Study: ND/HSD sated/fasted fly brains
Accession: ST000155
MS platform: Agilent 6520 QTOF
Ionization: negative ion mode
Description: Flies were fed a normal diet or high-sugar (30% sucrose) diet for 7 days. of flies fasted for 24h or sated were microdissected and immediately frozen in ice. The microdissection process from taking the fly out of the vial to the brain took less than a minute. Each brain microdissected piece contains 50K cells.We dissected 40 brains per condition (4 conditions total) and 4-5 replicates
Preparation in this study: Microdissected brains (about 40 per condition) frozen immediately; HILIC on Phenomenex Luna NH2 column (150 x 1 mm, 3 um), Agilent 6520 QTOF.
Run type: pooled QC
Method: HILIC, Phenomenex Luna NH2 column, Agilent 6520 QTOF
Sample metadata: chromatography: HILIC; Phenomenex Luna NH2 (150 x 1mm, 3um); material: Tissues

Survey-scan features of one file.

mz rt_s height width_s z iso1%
230.862 980 7.6e2 17 - -
230.910 981 7.2e2 15 - -
248.869 982 1.4e3 9 - -
156.987 982 1.1e3 32 - -
276.859 982 7.3e2 15 - -
288.908 983 9.4e2 35 - -
370.865 983 7.6e2 23 - -
115.076 984 7.3e2 15 - -
236.861 985 2.4e3 62 - -
269.064 986 1.5e3 21 - -
212.911 986 1.0e3 6 - -
188.903 987 2.0e3 42 - -
248.870 988 1.4e3 72 - -
283.266 988 1.2e3 20 - -
190.899 989 1.0e3 38 - -
212.908 990 1.2e3 20 - -
249.018 991 8.7e2 12 - -
254.883 992 8.0e2 14 - -
176.928 992 7.3e2 20 - -
192.951 993 1.0e3 21 - -
114.926 994 2.4e3 110 - -
230.859 996 1.1e3 14 - -
255.232 997 1.6e3 74 - -
277.084 997 1.0e3 9 - -
188.905 998 2.0e3 13 - -
283.264 998 9.6e2 29 - -
214.914 1000 1.4e3 29 - -
255.234 1001 1.6e3 12 - -
120.037 1001 8.3e2 20 - -
996.010 1002 1.3e3 124 - -
293.889 1003 8.3e2 16 - -
176.927 1003 8.0e2 5 - -
198.907 1003 7.3e2 18 - -
270.927 1004 9.3e2 22 - -
270.878 1005 2.0e3 37 - -
134.934 1005 9.3e2 56 - -
227.201 1005 8.1e2 22 - -
188.903 1008 2.0e3 64 - -
396.861 1009 8.1e2 35 - -
293.082 1010 2.7e3 12 - -
196.910 1010 1.1e3 44 - -
233.046 1010 8.7e2 19 - -
1030.012 1011 1.1e3 35 - -
128.035 1011 1.0e3 20 - -
188.934 1011 8.4e2 8 - -
192.955 1011 8.1e2 21 - -
168.042 1012 1.1e3 20 - -
156.988 1013 1.1e3 16 - -
270.930 1013 7.8e2 6 - -
230.910 1013 7.4e2 15 - -
217.083 1014 2.6e3 13 - -
212.910 1014 1.2e3 44 - -
235.181 1015 8.4e2 38 - -
255.039 1015 7.7e2 11 - -
248.972 1017 2.5e3 103 - -
154.062 1018 8.6e2 78 - -
194.939 1019 1.8e3 68 - -
196.907 1020 1.5e3 17 - -
258.920 1021 2.4e3 54 - -
60.994 1021 8.3e2 23 - -
190.897 1021 7.6e2 8 - -
445.052 1022 2.5e3 11 1 22
270.882 1022 1.5e3 11 - -
312.060 1023 1.9e3 11 - -
296.085 1023 1.5e3 11 - -
156.911 1023 9.6e2 11 - -
192.953 1023 8.5e2 63 - -
122.969 1024 1.3e3 26 - -
247.047 1025 8.3e2 33 - -
190.900 1031 7.3e2 18 - -
255.232 1032 1.4e3 26 - -
880.022 1033 1.5e3 132 - -
691.978 1033 1.1e3 17 - -
354.849 1033 8.1e2 11 - -
165.019 1035 8.3e2 8 - -
248.869 1036 1.0e3 25 - -
274.883 1038 1.2e3 9 - -
78.960 1038 9.9e2 10 - -
217.990 1038 9.5e2 12 - -
150.937 1039 2.1e3 119 - -
137.936 1039 8.3e2 51 - -
176.981 1043 1.0e3 48 - -
152.931 1044 1.3e3 88 - -
257.924 1044 8.6e2 56 - -
132.029 1045 7.7e2 29 - -
354.852 1046 8.4e2 17 - -
143.107 1049 1.2e3 138 - -
312.901 1050 8.1e2 17 - -
165.021 1057 8.4e2 20 - -
270.884 1058 1.7e3 6 - -
212.910 1058 8.1e2 24 - -
171.138 1060 9.8e2 39 - -
283.263 1061 9.4e2 38 - -
248.868 1061 9.0e2 23 - -
171.005 1064 1.3e3 11 - -
157.123 1066 2.4e3 383 - -
338.895 1066 8.9e2 40 - -
192.903 1067 1.7e3 48 - -
255.232 1069 1.6e3 79 - -
260.998 1069 9.4e2 9 - -
270.887 1071 1.4e3 11 - -
120.013 1072 1.0e3 11 - -
372.870 1072 8.0e2 7 - -
293.891 1073 2.1e3 47 - -
534.805 1073 7.4e2 22 - -
140.940 1075 7.6e2 6 - -
247.045 1076 1.1e3 39 - -
165.021 1077 8.4e2 13 - -
214.913 1078 2.4e3 56 - -
287.914 1078 1.4e3 11 - -
152.931 1078 1.4e3 33 - -
325.018 1079 9.4e2 63 - -
194.939 1080 1.9e3 65 - -
173.105 1080 1.7e3 12 - -
137.937 1080 1.2e3 79 - -
155.060 1080 8.2e2 172 - -
490.802 1080 8.0e2 5 - -
150.934 1081 1.7e3 15 - -
173.100 1083 1.3e3 9 - -
176.977 1084 8.6e2 14 - -
880.022 1085 1.8e3 93 1 30
1030.012 1085 9.9e2 42 - -
983.996 1085 8.0e2 61 - -
165.020 1089 9.4e2 23 - -
173.103 1090 1.4e3 10 - -
268.900 1092 1.0e3 29 - -
346.879 1092 8.7e2 46 - -
442.866 1093 1.5e3 43 1 34
371.869 1093 1.1e3 35 - -
176.930 1093 9.4e2 61 - -
279.564 1093 8.4e2 9 - -
283.264 1093 8.0e2 22 - -
270.885 1094 1.4e3 18 - -
490.800 1094 9.1e2 13 - -
198.955 1095 8.4e2 16 - -
150.935 1096 1.8e3 17 - -
430.834 1096 1.3e3 57 - -
444.863 1096 1.0e3 40 - -
354.854 1097 9.0e2 66 - -
270.888 1098 1.3e3 13 - -
312.901 1099 1.5e3 56 - -
196.905 1101 2.0e3 69 - -
311.902 1101 1.7e3 75 - -
294.889 1102 2.3e3 74 - -
287.912 1102 2.3e3 46 - -
490.801 1102 1.0e3 36 - -
397.864 1103 1.4e3 29 - -
353.859 1103 8.6e2 40 - -
321.087 1104 1.6e3 15 - -
308.075 1105 1.5e3 14 - -
365.890 1105 1.1e3 31 - -
328.059 1105 9.9e2 23 - -
290.907 1105 7.8e2 33 - -
255.236 1106 1.5e3 14 - -
272.088 1106 1.2e3 18 - -
176.983 1109 8.0e2 8 - -
274.880 1110 2.2e3 72 - -
214.914 1111 2.4e3 46 - -
289.909 1113 1.1e3 51 - -
194.939 1114 2.0e3 28 - -
196.907 1114 1.5e3 11 - -
312.903 1114 1.4e3 16 - -
308.091 1115 2.0e3 12 - -
353.859 1115 8.1e2 23 - -
268.903 1115 7.8e2 15 - -
308.095 1116 2.1e3 8 - -
337.898 1116 2.1e3 46 - -
358.876 1116 7.7e2 15 - -
371.866 1117 9.5e2 18 - -
255.235 1118 1.2e3 5 - -
150.935 1119 1.8e3 32 - -
442.869 1119 1.0e3 11 - -
296.039 1120 1.8e3 8 - -
297.027 1120 1.1e3 6 - -
372.868 1120 9.2e2 18 - -
412.825 1122 1.7e3 43 - -
473.845 1122 1.4e3 13 - -
417.205 1122 1.1e3 7 - -
472.235 1122 9.6e2 5 - -
270.882 1122 7.8e2 9 - -
455.251 1122 7.5e2 5 - -
534.808 1123 2.2e3 13 1 46
203.069 1123 2.0e3 6 - -
338.897 1123 1.9e3 30 - -
217.085 1123 1.8e3 5 - -
366.985 1123 1.6e3 10 - -
395.868 1123 1.5e3 29 - -
257.925 1123 1.3e3 73 - -
346.152 1123 1.3e3 6 - -
374.161 1123 1.2e3 6 - -
199.969 1123 9.5e2 7 - -
403.186 1123 9.2e2 7 - -
461.191 1123 9.1e2 5 - -
239.036 1123 8.7e2 8 - -
274.103 1123 7.6e2 4 - -
335.902 1124 2.6e3 28 - -
376.137 1124 2.4e3 4 - -
456.831 1124 1.8e3 23 1 39
414.872 1124 1.7e3 22 - -
164.012 1124 1.7e3 8 - -
330.165 1124 1.4e3 5 - -
358.195 1124 1.2e3 7 - -
578.811 1124 1.0e3 9 - -
259.920 1124 1.0e3 45 - -
289.106 1124 1.0e3 4 - -
359.160 1124 9.7e2 5 - -
260.088 1124 7.6e2 7 - -
594.774 1124 7.4e2 13 - -
333.028 1124 7.3e2 8 - -
344.178 1125 1.3e3 8 - -
313.054 1125 1.3e3 9 - -
319.093 1125 1.3e3 5 - -
171.139 1125 9.3e2 42 - -
360.164 1125 8.4e2 8 - -
260.920 1125 8.3e2 25 - -
272.881 1125 8.0e2 8 - -
440.873 1126 1.2e3 38 - -
114.926 1126 8.3e2 17 - -
144.066 1127 1.7e3 9 - -
503.961 1127 1.7e3 13 - -
365.986 1127 1.2e3 8 - -
283.264 1127 9.6e2 25 - -
128.035 1128 1.6e3 9 - -
255.232 1128 1.5e3 15 - -
305.082 1128 9.8e2 7 - -
141.015 1128 9.4e2 12 - -
137.935 1128 9.4e2 19 - -
425.983 1128 9.2e2 11 - -
58.031 1129 1.4e3 11 - -
134.972 1129 9.2e2 63 - -
504.075 1129 8.4e2 6 - -
1030.013 1129 7.2e2 7 - -
157.033 1131 9.2e2 7 - -
177.044 1131 8.3e2 12 - -
387.043 1132 2.1e3 7 - -
218.003 1132 1.2e3 8 - -
233.979 1132 1.0e3 11 - -
176.928 1132 9.7e2 31 - -
409.025 1132 7.8e2 6 - -
71.015 1133 2.7e3 11 - -
59.015 1133 2.3e3 10 - -
369.987 1133 1.3e3 9 - -
70.031 1133 9.1e2 10 - -
175.162 1134 9.5e2 9 - -
152.033 1134 7.7e2 10 - -
300.047 1135 8.8e2 6 - -
254.906 1135 7.5e2 27 - -
122.034 1136 8.3e2 10 - -
385.962 1136 7.3e2 9 - -
352.865 1138 9.5e2 7 - -
248.981 1139 2.5e3 5 - -
157.132 1139 1.9e3 5 - -
150.944 1139 1.3e3 5 - -
173.096 1139 1.2e3 8 - -
134.980 1139 9.6e2 13 - -
122.976 1139 8.0e2 5 - -
194.948 1140 2.6e3 5 - -
139.009 1140 2.3e3 8 - -
155.955 1140 2.2e3 5 - -
310.909 1140 1.6e3 5 - -
73.037 1140 1.6e3 5 - -
335.910 1140 1.3e3 5 - -
176.936 1140 1.3e3 5 - -
147.039 1140 1.1e3 5 - -
462.945 1140 7.6e2 5 - -
74.032 1141 2.6e3 5 - -
134.026 1141 2.2e3 5 - -
192.912 1141 1.3e3 5 - -
306.086 1141 1.2e3 5 - -
421.083 1143 1.2e3 6 - -
996.011 1143 1.1e3 30 - -
534.825 1144 8.3e2 5 - -
141.018 1145 1.2e3 6 - -
397.880 1145 9.7e2 6 - -
392.959 1146 9.8e2 13 - -
286.921 1147 1.2e3 15 - -
500.956 1147 8.6e2 10 - -
326.964 1148 2.7e3 4 - -
156.951 1148 2.6e3 6 - -
428.991 1148 2.2e3 9 - -
193.988 1148 2.0e3 4 - -
474.846 1148 1.9e3 11 - -
267.052 1148 1.6e3 6 - -
172.009 1148 1.3e3 4 - -
525.076 1148 1.2e3 8 - -
553.083 1148 1.2e3 7 - -
313.974 1148 1.1e3 5 - -
397.870 1148 9.6e2 9 - -
344.015 1148 9.2e2 7 - -
208.943 1148 9.0e2 6 - -
516.988 1148 8.7e2 7 - -
427.989 1148 7.9e2 5 - -
59.019 1148 7.6e2 8 - -
307.004 1149 2.3e3 8 - -
157.130 1149 2.0e3 8 - -
329.036 1149 1.9e3 8 - -
351.014 1149 1.7e3 12 - -
347.008 1149 1.5e3 5 - -
112.047 1149 1.5e3 6 - -
576.960 1149 1.4e3 5 - -
150.942 1149 1.4e3 6 - -
414.982 1149 1.3e3 6 - -
506.962 1149 1.2e3 5 - -
122.975 1149 9.0e2 6 - -
446.997 1149 7.5e2 7 - -
116.968 1150 2.6e3 8 - -
335.909 1150 2.0e3 4 - -
142.039 1150 1.7e3 4 - -
145.021 1150 1.4e3 4 - -
270.888 1150 1.3e3 4 - -
272.886 1150 1.1e3 6 - -
98.958 1150 1.1e3 6 - -
192.909 1150 1.1e3 4 - -
456.837 1150 9.7e2 12 - -
524.973 1150 9.0e2 10 - -
338.903 1151 1.3e3 6 - -
186.029 1151 1.2e3 6 - -
114.931 1151 1.1e3 8 - -
518.859 1151 8.5e2 13 - -
488.963 1151 8.1e2 9 - -
186.983 1151 7.6e2 7 - -
356.991 1152 1.6e3 10 - -
384.990 1152 1.5e3 6 - -
171.142 1152 8.7e2 7 - -
430.843 1152 7.9e2 5 - -
370.872 1153 2.1e3 10 - -
255.240 1153 1.5e3 8 - -
306.079 1153 1.0e3 5 - -
260.919 1153 8.7e2 13 - -
212.920 1153 7.6e2 8 - -
408.875 1154 2.1e3 5 - -
214.919 1154 1.4e3 15 - -
628.060 1154 1.1e3 10 1 44
447.063 1154 9.0e2 14 - -
349.903 1154 8.6e2 11 - -
134.918 1155 2.6e3 10 - -
356.889 1155 1.6e3 9 - -
350.845 1155 1.5e3 7 - -
426.084 1155 1.3e3 15 - -
176.983 1155 1.0e3 6 - -
196.922 1155 9.7e2 7 - -
176.933 1156 2.3e3 14 - -
255.233 1156 1.4e3 58 - -
523.048 1156 1.4e3 11 - -
434.865 1156 1.3e3 13 - -
236.913 1156 1.0e3 13 - -
311.904 1156 9.6e2 20 - -
290.872 1157 2.5e3 12 - -
350.839 1157 2.1e3 10 - -
216.911 1157 2.1e3 10 - -
150.937 1157 1.8e3 191 - -
452.876 1157 1.2e3 12 - -
430.837 1157 1.1e3 15 - -
518.851 1157 1.1e3 22 - -
388.969 1157 1.0e3 5 - -
427.079 1157 9.3e2 12 - -
156.938 1158 2.6e3 5 - -
234.922 1158 2.4e3 15 - -
141.016 1158 1.1e3 29 - -
318.887 1158 9.1e2 13 - -
983.992 1158 8.7e2 25 - -
278.910 1158 8.0e2 12 - -
409.193 1158 7.8e2 11 - -
440.875 1159 1.9e3 23 - -
374.888 1159 1.1e3 9 - -
308.882 1159 1.0e3 10 - -
143.108 1159 9.8e2 33 - -
439.875 1159 8.6e2 19 - -
408.869 1160 2.1e3 8 - -
412.828 1160 1.5e3 11 - -
332.888 1160 1.2e3 8 - -
390.054 1160 9.0e2 6 - -
353.855 1160 8.6e2 7 - -
398.867 1161 1.1e3 19 - -
390.850 1161 9.6e2 4 - -
230.017 1161 9.5e2 6 - -
259.922 1161 9.3e2 12 - -
410.869 1161 7.4e2 14 - -
352.859 1162 2.6e3 17 1 22
370.868 1162 2.6e3 11 1 36
414.872 1162 1.2e3 19 - -
517.853 1162 1.0e3 9 - -
59.015 1162 9.0e2 29 - -
314.961 1162 8.7e2 11 - -
94.982 1162 7.5e2 14 - -
198.955 1163 2.6e3 8 - -
287.953 1163 2.3e3 5 - -
456.831 1163 1.4e3 8 1 46
398.861 1163 1.4e3 12 - -
289.950 1163 1.3e3 6 - -
173.109 1163 8.8e2 22 - -
504.856 1163 7.5e2 17 - -
444.905 1164 2.8e3 7 - -
233.924 1164 2.2e3 16 - -
138.941 1164 1.8e3 18 - -
365.931 1164 1.5e3 4 - -
257.925 1164 1.4e3 18 - -
270.884 1164 1.1e3 12 - -
578.817 1164 9.6e2 22 - -
137.937 1164 7.6e2 19 - -
